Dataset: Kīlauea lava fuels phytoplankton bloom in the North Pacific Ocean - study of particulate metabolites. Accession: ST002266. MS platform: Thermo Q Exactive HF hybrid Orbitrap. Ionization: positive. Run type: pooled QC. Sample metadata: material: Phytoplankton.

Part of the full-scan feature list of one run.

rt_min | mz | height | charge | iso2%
0.52 | 112.0873 | 3.3e5 | - | -
0.52 | 97.0766 | 2.7e5 | - | -
0.52 | 101.0714 | 2.6e5 | - | -
0.52 | 151.0978 | 1.8e5 | - | -
0.52 | 109.0765 | 3.2e5 | - | -
0.53 | 227.9829 | 2.9e5 | - | -
0.53 | 130.0864 | 1.4e5 | - | -
0.53 | 204.9671 | 1.4e5 | - | -
0.53 | 97.5149 | 1.3e5 | - | -
0.53 | 123.9645 | 1.1e5 | - | -
0.53 | 98.9847 | 7.0e4 | - | -
0.53 | 168.9402 | 6.6e4 | - | -
0.53 | 194.9382 | 5.4e4 | - | -
0.53 | 200.1465 | 5.4e4 | - | -
0.53 | 122.0967 | 5.1e4 | - | -
0.54 | 150.0142 | 3.9e5 | - | -
0.54 | 97.0289 | 3.2e5 | - | -
0.54 | 196.0480 | 1.3e5 | - | -
0.54 | 119.0898 | 1.3e5 | - | -
0.54 | 293.9995 | 4.9e4 | - | -
0.54 | 99.0118 | 4.8e4 | - | -
0.55 | 101.0602 | 5.8e5 | - | -
0.55 | 97.0653 | 4.4e5 | - | -
0.55 | 96.0030 | 3.7e5 | - | -
0.55 | 110.5222 | 2.8e5 | - | -
0.55 | 152.9949 | 2.3e5 | - | -
0.55 | 213.9830 | 2.2e5 | - | -
0.55 | 195.1209 | 1.2e5 | - | -
0.55 | 339.0688 | 1.0e5 | - | -
0.55 | 174.9947 | 1.0e5 | - | -
0.55 | 96.0530 | 9.4e4 | - | -
0.55 | 182.1361 | 7.1e4 | - | -
0.55 | 173.9602 | 5.8e4 | - | -
0.55 | 125.0235 | 5.0e4 | - | -
0.55 | 163.0754 | 4.8e4 | - | -
0.55 | 231.0189 | 4.1e4 | - | -
0.56 | 113.0601 | 4.8e5 | - | -
0.56 | 143.1068 | 4.7e5 | 1 | -
0.56 | 95.0190 | 4.1e5 | - | -
0.56 | 127.0756 | 4.0e5 | - | -
0.56 | 139.1118 | 3.8e5 | - | -
0.56 | 136.0217 | 3.5e5 | - | -
0.56 | 125.0963 | 3.4e5 | - | -
0.56 | 173.0302 | 3.2e5 | - | -
0.56 | 114.0917 | 3.2e5 | - | -
0.56 | 95.0861 | 2.7e5 | - | -
0.56 | 99.0445 | 2.2e5 | - | -
0.56 | 141.0910 | 2.2e5 | - | -
0.56 | 153.0911 | 1.5e5 | - | -
0.56 | 116.0709 | 1.5e5 | - | -
0.56 | 155.9937 | 1.5e5 | - | -
0.56 | 198.0106 | 1.3e5 | - | -
0.56 | 109.0652 | 1.3e5 | - | -
0.56 | 216.0543 | 1.1e5 | - | -
0.56 | 185.1536 | 7.9e4 | - | -
0.56 | 215.9793 | 7.1e4 | - | -
0.56 | 155.9906 | 7.0e4 | - | -
0.56 | 112.0760 | 5.9e4 | - | -
0.56 | 141.1275 | 4.9e4 | - | -
0.56 | 184.0427 | 4.6e4 | - | -
0.56 | 167.1431 | 4.2e4 | - | -
0.57 | 94.0657 | 5.1e5 | - | -
0.57 | 122.0603 | 4.0e5 | - | -
0.57 | 113.0965 | 2.9e5 | - | -
0.69 | 252.8014 | 6.6e5 | - | -
0.69 | 422.6813 | 6.3e5 | - | -
0.69 | 173.9162 | 6.3e5 | - | -
0.69 | 99.9803 | 6.3e5 | - | -
0.69 | 233.8719 | 6.1e5 | - | -
0.69 | 291.8305 | 5.5e5 | - | -
0.69 | 660.5049 | 4.6e5 | - | -
0.70 | 632.5684 | 6.2e5 | - | -
0.70 | 306.8080 | 6.1e5 | - | -
0.70 | 650.5664 | 5.6e5 | - | -
0.70 | 540.6386 | 5.6e5 | - | -
0.70 | 572.6119 | 5.3e5 | - | -
0.70 | 285.8818 | 5.1e5 | - | -
0.70 | 494.6633 | 5.1e5 | - | -
0.70 | 320.7876 | 4.9e5 | - | -
0.70 | 656.5545 | 4.8e5 | - | -
0.70 | 260.8331 | 4.6e5 | - | -
0.70 | 424.7216 | 4.4e5 | - | -
0.70 | 225.9260 | 4.1e5 | - | -
0.70 | 129.0228 | 4.0e5 | - | -
0.70 | 321.8458 | 3.6e5 | - | -
0.70 | 227.9231 | 3.5e5 | - | -
0.71 | 396.7434 | 6.1e5 | - | -
0.71 | 202.8742 | 5.3e5 | - | -
0.71 | 270.8611 | 5.1e5 | - | -
0.71 | 169.9646 | 4.8e5 | - | -
0.71 | 464.7256 | 3.5e5 | - | -
0.72 | 232.9078 | 6.2e5 | - | -
0.72 | 210.9059 | 6.1e5 | - | -
0.72 | 277.0983 | 5.7e5 | - | -
0.72 | 124.0375 | 5.6e5 | - | -
0.72 | 245.0785 | 5.4e5 | - | -
0.72 | 256.8812 | 5.4e5 | - | -
0.72 | 298.8797 | 4.7e5 | - | -
0.72 | 165.0887 | 4.6e5 | - | -
0.72 | 271.9189 | 4.3e5 | - | -
